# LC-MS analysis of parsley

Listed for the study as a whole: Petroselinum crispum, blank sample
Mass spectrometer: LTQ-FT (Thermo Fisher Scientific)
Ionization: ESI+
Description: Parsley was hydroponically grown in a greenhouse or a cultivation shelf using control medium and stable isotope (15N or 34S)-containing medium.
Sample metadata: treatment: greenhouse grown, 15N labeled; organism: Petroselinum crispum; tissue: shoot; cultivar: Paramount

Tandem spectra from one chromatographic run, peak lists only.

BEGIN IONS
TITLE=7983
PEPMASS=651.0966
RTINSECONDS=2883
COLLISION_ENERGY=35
271.0636 100
432.9893 4
519.1158 61
564.9763 5
END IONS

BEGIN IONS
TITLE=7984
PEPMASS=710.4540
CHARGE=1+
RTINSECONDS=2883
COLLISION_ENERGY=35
352.8945 4
485.1877 4
693.1943 100
END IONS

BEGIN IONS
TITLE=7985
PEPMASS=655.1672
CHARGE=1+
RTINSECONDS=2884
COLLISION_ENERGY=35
228.9148 5
271.0393 74
272.0376 71
273.1523 85
274.1763 40
275.1900 12
435.0740 4
436.9605 5
479.2273 4
521.1069 68
522.0477 17
523.0625 100
569.2593 17
637.3703 5
END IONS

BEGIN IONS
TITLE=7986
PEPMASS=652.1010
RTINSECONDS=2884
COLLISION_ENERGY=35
271.0545 100
272.0285 35
433.0657 4
519.1280 52
520.1119 30
565.0567 6
END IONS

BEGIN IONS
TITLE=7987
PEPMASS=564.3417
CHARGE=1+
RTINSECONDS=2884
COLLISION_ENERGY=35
190.9675 18
192.0053 6
234.9704 22
236.0771 9
271.1403 37
279.0740 11
322.8047 10
365.1803 6
367.0037 7
410.9062 8
433.1169 16
528.2979 10
529.0328 100
529.9975 96
END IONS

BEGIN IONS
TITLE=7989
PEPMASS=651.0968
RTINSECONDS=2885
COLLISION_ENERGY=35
271.0246 100
433.1011 5
519.0302 61
565.1071 5
END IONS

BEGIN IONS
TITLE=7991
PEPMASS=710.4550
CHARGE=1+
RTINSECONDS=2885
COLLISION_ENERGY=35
649.0775 5
693.2358 100
END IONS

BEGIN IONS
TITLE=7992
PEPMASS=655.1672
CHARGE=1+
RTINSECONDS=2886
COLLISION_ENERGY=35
271.1468 64
272.1245 90
273.1251 99
274.1602 20
275.0973 37
479.2561 4
519.9391 6
521.2672 44
522.2216 58
523.1993 100
569.1623 5
611.3581 11
END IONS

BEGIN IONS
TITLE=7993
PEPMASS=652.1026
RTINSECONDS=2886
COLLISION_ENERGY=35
271.0743 100
272.0531 14
433.0618 4
519.0840 58
520.1596 13
565.0422 7
END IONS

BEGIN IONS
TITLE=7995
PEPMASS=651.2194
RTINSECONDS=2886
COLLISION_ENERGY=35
271.0531 100
433.0227 5
519.0657 62
565.0790 5
END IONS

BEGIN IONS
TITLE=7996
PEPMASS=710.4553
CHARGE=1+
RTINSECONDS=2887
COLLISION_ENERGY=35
265.0363 4
309.0603 5
649.0421 4
692.6315 15
693.2665 100
END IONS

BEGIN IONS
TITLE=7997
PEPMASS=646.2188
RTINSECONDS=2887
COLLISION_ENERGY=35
628.5760 100
END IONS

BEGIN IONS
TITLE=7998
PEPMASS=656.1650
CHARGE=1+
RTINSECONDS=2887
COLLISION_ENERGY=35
270.9148 20
272.0356 81
273.1593 100
273.9772 12
274.9869 26
436.1146 9
506.3495 13
521.7858 38
523.0015 38
524.1566 65
566.2515 9
569.8759 13
576.5434 16
637.4352 21
END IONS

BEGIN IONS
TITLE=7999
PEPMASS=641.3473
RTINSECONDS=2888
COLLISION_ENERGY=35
366.4309 47
605.4470 100
610.1370 98
623.5904 52
END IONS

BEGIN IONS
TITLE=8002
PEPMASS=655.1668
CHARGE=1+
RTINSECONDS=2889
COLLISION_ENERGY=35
271.1442 57
272.1558 100
273.1168 75
274.0966 38
275.0506 26
437.0044 7
504.9305 7
519.0737 6
519.9081 8
521.2145 43
522.1547 34
523.1845 91
569.2009 12
637.1942 6
END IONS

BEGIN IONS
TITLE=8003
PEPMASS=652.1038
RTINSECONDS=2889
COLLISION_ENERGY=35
271.0203 100
272.0439 48
519.1054 44
520.1746 47
565.0123 5
566.1694 6
END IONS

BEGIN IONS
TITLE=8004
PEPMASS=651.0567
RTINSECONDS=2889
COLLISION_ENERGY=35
271.0229 100
433.1437 6
519.0651 61
565.0961 6
END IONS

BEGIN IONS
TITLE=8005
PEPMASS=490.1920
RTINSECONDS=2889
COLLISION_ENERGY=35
272.1820 97
457.2878 100
460.1170 52
END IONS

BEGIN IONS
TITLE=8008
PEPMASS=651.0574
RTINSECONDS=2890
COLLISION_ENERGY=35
271.0972 100
433.0394 6
519.1128 59
565.0862 5
END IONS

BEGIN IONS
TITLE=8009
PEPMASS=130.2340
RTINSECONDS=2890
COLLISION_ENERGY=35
74.0614 13
83.9859 100
89.0173 6
111.9360 8
END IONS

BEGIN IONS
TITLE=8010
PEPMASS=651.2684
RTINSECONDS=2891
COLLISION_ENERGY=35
271.0739 100
433.0402 5
519.0879 60
565.0779 5
END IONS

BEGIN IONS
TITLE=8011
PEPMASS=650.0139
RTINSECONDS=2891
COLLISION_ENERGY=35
257.2981 100
548.1782 40
END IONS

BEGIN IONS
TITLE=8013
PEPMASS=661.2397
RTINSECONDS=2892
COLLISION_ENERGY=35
378.8415 19
467.5477 24
498.3298 59
573.6135 51
629.3912 100
END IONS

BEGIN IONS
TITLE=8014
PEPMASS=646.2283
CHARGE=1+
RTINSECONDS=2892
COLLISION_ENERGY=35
575.7773 100
618.1902 31
END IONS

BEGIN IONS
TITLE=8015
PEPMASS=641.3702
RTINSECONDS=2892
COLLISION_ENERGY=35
395.2682 82
479.4470 100
END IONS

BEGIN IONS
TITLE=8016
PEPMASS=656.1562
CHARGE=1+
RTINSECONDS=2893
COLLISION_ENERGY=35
270.9082 47
272.0275 100
273.1710 70
274.3073 27
435.9863 9
506.3826 10
519.7873 9
522.0529 61
523.1630 93
524.0506 91
567.0772 10
609.1195 12
612.3997 10
637.3554 13
END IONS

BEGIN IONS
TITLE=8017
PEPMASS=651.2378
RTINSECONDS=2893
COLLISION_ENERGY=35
271.0284 100
432.9875 5
519.0822 58
565.1072 5
END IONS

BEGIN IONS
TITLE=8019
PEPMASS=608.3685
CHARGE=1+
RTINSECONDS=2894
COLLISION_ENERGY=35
191.0086 20
235.0521 26
278.9861 16
323.0173 11
367.0227 15
411.2067 7
455.0974 5
572.5189 21
573.1291 100
END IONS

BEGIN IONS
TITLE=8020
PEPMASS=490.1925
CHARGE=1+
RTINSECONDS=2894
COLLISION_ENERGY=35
472.0387 100
END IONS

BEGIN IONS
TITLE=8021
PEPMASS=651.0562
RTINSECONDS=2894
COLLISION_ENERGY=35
270.9915 100
433.0695 5
475.2488 4
519.1404 58
565.0783 7
END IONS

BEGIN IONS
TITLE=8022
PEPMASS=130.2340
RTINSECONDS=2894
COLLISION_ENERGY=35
74.0218 12
83.9209 100
102.0291 4
111.9853 11
END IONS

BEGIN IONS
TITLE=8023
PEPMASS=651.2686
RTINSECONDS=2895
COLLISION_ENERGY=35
271.0620 100
433.0222 4
519.1681 60
565.0118 6
END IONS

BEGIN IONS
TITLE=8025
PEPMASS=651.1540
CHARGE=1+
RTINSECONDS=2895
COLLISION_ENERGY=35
271.1077 100
272.0728 83
273.1525 38
434.1279 5
435.0922 5
519.2974 24
520.1381 53
521.0798 62
566.1062 7
567.0599 6
END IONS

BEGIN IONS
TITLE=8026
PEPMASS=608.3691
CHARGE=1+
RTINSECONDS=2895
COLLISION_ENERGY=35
190.9107 10
234.9832 22
278.8435 14
323.0364 9
355.0862 4
366.8782 6
455.1407 4
573.0190 100
END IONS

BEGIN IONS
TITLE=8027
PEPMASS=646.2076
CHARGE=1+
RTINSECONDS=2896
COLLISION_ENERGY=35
376.0737 59
628.4001 100
END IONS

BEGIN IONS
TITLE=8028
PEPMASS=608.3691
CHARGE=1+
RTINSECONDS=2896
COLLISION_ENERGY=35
190.9533 12
192.0382 7
235.0894 9
236.0667 9
278.9830 14
280.0567 6
322.9384 5
323.9629 6
367.1950 6
368.0667 10
412.0891 6
456.0945 6
573.4822 31
574.1833 100
END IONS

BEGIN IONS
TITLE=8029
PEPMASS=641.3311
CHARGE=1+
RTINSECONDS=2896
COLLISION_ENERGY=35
478.5635 45
622.2707 100
623.3533 74
END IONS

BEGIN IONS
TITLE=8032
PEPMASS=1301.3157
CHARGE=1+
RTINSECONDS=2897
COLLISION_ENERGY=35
877.9832 100
END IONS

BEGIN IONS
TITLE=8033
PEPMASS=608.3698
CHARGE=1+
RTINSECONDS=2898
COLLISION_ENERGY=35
190.9807 17
234.9670 19
278.9751 11
322.9209 8
366.9927 12
410.9503 6
455.1097 6
572.9737 100
END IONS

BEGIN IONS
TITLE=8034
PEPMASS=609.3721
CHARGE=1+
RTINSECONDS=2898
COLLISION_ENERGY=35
190.9607 14
191.9040 5
234.9653 16
235.9887 8
278.8780 5
279.9242 7
322.8504 5
323.9235 5
366.7509 8
368.0226 9
411.0663 6
412.1050 6
573.4549 39
574.1021 100
END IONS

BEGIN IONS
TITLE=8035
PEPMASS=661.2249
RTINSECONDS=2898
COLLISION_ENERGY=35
217.1091 23
317.0235 15
390.8149 22
497.3361 30
569.0557 13
607.3174 34
617.4106 36
618.2366 100
628.5262 32
633.4499 30
643.5640 89
END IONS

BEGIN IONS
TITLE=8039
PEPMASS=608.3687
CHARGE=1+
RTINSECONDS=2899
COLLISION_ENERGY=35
191.1120 19
234.9720 6
235.8852 13
279.0868 4
280.1134 12
323.2425 5
324.0892 7
367.2187 5
368.1837 9
411.9536 9
419.4610 5
455.9639 5
573.4359 51
574.0646 100
END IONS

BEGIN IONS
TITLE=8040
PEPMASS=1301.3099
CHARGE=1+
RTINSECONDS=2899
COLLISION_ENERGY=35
519.4288 31
651.2942 44
887.2585 94
977.2185 48
1158.2623 100
1282.2561 26
END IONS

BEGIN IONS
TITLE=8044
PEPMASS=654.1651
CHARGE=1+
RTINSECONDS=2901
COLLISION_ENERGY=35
271.0476 79
272.0504 100
273.0717 54
274.1707 30
434.1565 5
435.0693 4
519.3600 12
520.1721 19
521.0555 40
522.1355 80
567.0875 5
568.0936 11
END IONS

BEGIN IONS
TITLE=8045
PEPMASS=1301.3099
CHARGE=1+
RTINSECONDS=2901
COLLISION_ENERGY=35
559.5280 37
782.8885 35
1241.6392 100
END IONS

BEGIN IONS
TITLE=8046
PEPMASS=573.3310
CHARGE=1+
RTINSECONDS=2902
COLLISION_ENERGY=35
189.1522 18
190.9321 100
234.9796 86
243.1964 21
279.0923 40
320.9876 14
323.1381 41
346.0375 17
367.3878 13
502.0902 17
513.3541 18
529.1498 35
537.5759 21
555.1054 42
END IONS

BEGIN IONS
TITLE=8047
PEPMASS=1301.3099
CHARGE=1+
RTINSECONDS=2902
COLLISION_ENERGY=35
963.4009 100
1252.6570 56
END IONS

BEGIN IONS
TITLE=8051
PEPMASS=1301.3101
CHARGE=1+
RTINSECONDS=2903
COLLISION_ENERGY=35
651.2563 100
1093.4930 29
1169.6453 81
1239.1580 59
END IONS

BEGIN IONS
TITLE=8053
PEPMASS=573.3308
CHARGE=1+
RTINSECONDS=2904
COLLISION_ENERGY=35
175.1069 13
189.1829 16
190.9854 98
215.0102 15
234.9460 100
265.0419 15
278.9116 45
320.9518 31
322.9169 28
365.0582 12
501.2288 13
555.6210 50
558.2896 16
559.5313 14
END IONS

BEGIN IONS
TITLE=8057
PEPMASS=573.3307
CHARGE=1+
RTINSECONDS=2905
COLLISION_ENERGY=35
189.2203 20
190.8655 70
232.8080 15
235.1218 100
279.1256 35
322.9025 13
367.2012 16
410.8342 44
441.4145 18
449.4008 12
487.0542 36
529.2629 22
531.0462 22
545.4620 21
END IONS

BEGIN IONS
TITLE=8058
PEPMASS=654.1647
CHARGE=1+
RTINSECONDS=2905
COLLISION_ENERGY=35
271.0427 74
272.0669 100
273.1511 64
274.0915 35
436.2292 4
478.2822 5
519.1498 6
520.0845 25
521.1852 47
522.2285 80
568.1097 12
END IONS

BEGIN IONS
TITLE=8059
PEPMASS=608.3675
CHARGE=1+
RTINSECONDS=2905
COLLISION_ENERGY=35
193.0767 6
234.1198 17
267.1163 6
313.0629 9
412.1802 12
424.3404 5
530.4632 6
532.9413 6
539.4190 11
548.4590 14
557.4713 5
573.8638 6
574.9958 100
592.1406 16
END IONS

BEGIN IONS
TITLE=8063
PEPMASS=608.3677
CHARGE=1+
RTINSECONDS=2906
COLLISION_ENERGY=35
190.9835 9
234.8012 7
236.0622 5
237.1181 9
279.8370 6
280.9007 14
325.1198 8
366.7911 6
369.2310 5
413.1281 5
455.2676 11
489.0568 9
574.6415 57
575.2853 100
END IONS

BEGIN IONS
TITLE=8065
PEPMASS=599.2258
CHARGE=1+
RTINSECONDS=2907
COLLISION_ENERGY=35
253.1100 16
271.2003 18
417.1436 34
435.2532 100
453.2146 19
END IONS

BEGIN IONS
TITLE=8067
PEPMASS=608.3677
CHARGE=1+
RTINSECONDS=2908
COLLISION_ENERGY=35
237.0952 4
574.9271 100
END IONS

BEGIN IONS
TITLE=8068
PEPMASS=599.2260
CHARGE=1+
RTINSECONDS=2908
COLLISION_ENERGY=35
253.1493 18
271.1642 13
417.2325 26
435.1577 100
453.2960 23
455.0840 6
555.2618 8
END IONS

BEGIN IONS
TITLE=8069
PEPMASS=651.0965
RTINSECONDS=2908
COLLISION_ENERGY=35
271.0604 100
433.0434 5
519.1096 55
565.0903 6
END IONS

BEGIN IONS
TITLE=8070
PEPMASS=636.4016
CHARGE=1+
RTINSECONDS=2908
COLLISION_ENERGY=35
189.1715 6
190.9659 49
235.0191 37
267.0434 5
278.9098 24
322.8697 9
366.7679 11
381.2365 5
411.0950 10
454.9885 11
573.0692 100
619.1664 5
END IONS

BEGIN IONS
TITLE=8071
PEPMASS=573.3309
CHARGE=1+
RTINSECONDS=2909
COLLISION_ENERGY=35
189.1927 54
191.0345 30
215.2503 42
233.2222 37
235.0404 59
279.0705 31
310.0636 35
367.0200 100
371.3927 43
410.1304 36
454.2696 43
518.2471 69
547.2347 26
556.6326 26
END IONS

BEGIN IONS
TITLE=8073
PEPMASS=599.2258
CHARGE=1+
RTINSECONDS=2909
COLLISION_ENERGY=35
253.1864 17
271.2260 14
417.2691 32
435.2149 100
453.2725 13
555.3289 4
END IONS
